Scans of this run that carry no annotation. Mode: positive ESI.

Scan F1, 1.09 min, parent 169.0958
+++, >20%: 84.9590
++, 5-20%: 86.0605 95.0651 96.9456 102.9695 133.0385 138.9602 160.0523
+, <5%: 96.0826 104.0537 134.9427 135.0275

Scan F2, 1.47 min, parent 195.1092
+++, >20%: 107.0466 135.0428
++, 5-20%: 82.9309 99.9433 103.9489 108.0558 109.9590 116.9299 124.1131 124.9525 124.9909 130.9781 136.0457 151.0027 153.0609 154.9222 155.0695 156.9613 159.9665 168.9284 174.9351 178.9196
+, <5%: 125.9973

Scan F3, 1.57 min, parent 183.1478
+++, >20%: 97.9677 113.9613
++, 5-20%: 76.9556 84.9601 90.9507 95.9734 96.9715 98.9384 100.9327 116.9712 124.9530 130.9523 131.9733 136.9509 141.9565 144.9929 148.9769 149.9894 159.9669 163.0447 176.9823
+, <5%: 83.9319 85.9595 90.9030 97.9320 110.8460 110.9526 116.9332 125.9599 128.9350 156.9725 158.9678 170.9598

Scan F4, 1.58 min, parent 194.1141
+++, >20%: 107.0479 108.0508 135.0434 136.0457
++, 5-20%: 81.0743 84.9550 98.9535 99.0101 99.9530 103.9545 106.9635 107.0824 121.0652 125.9624 133.0656 137.0703 168.9181 170.9604 188.9287 190.9532 194.1164
+, <5%: 97.9668

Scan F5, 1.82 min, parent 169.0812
+++, >20%: 84.9590
++, 5-20%: 86.9566 90.9024 94.9796 106.9188 116.9271 116.9639 124.9735 125.9558 128.9511 130.9987 131.9721 133.9773 159.9809
+, <5%: 108.9460

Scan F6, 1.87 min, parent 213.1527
+++, >20%: 84.9588 90.9026
++, 5-20%: 88.0224 108.9407 117.0720 125.9865 131.9300 138.9249 154.0740 155.0763 169.0717 183.1479 185.0242 187.1223 194.9086 203.9376
+, <5%: 140.9145 211.1421

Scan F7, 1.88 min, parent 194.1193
+++, >20%: 98.0580 107.0484 135.0427
++, 5-20%: 90.9002 105.0456 108.0520 109.0758 116.9095 117.9086 126.9475 128.0456 134.0698 136.0150 136.0474 160.9130 165.0031 166.0205 186.9363 194.1182
+, <5%: 80.9971

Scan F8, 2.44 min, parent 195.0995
+++, >20%: 84.9592 107.0466 135.0423
++, 5-20%: 93.0543 100.0784 109.0991 121.0629 128.9358 133.0979 136.0422 138.9663 146.9361 153.9667 168.9224
+, <5%: 132.9277

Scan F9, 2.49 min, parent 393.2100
+++, >20%: 393.2089
++, 5-20%: 84.0811 84.9577 118.9782 128.9515 137.0584 156.0274 160.0106 162.9387 188.0065 213.9879 214.9097 217.0143 222.9245 229.0076 245.9371 272.1369 285.0881 286.8948 288.8040 292.8731 304.3413 319.8747 322.9631 332.9981 336.9759 350.0185 366.0809 374.1412

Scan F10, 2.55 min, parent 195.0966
+++, >20%: 107.0481 135.0431 154.0769
++, 5-20%: 97.0821 98.0582 108.0534 111.9695 122.0848 136.0478 149.1085 157.9642 169.9478 170.9659 192.9786
+, <5%: 98.9846 119.9478

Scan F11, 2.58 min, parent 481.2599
+++, >20%: 481.2604
++, 5-20%: 105.9860 130.9989 136.9195 164.1065 172.9036 174.9024 195.1006 208.9414 231.8945 242.9922 252.9651 280.0434 285.1040 293.0359 296.8676 318.9769 325.8763 331.9348 350.4139 358.8569 365.9117 370.9668 387.7867 457.7661
+, <5%: 319.8945 321.0188

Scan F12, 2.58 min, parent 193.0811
+++, >20%: 84.9613 107.0464 135.0429
++, 5-20%: 108.0506 112.9880 113.9639 114.9589 118.9232 132.9715 133.0635 154.0742 154.9415 161.0817 170.0420 190.0776

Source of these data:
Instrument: maXis
Study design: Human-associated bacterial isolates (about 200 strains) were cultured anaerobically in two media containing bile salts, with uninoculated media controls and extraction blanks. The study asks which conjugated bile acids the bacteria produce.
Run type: blank
Method: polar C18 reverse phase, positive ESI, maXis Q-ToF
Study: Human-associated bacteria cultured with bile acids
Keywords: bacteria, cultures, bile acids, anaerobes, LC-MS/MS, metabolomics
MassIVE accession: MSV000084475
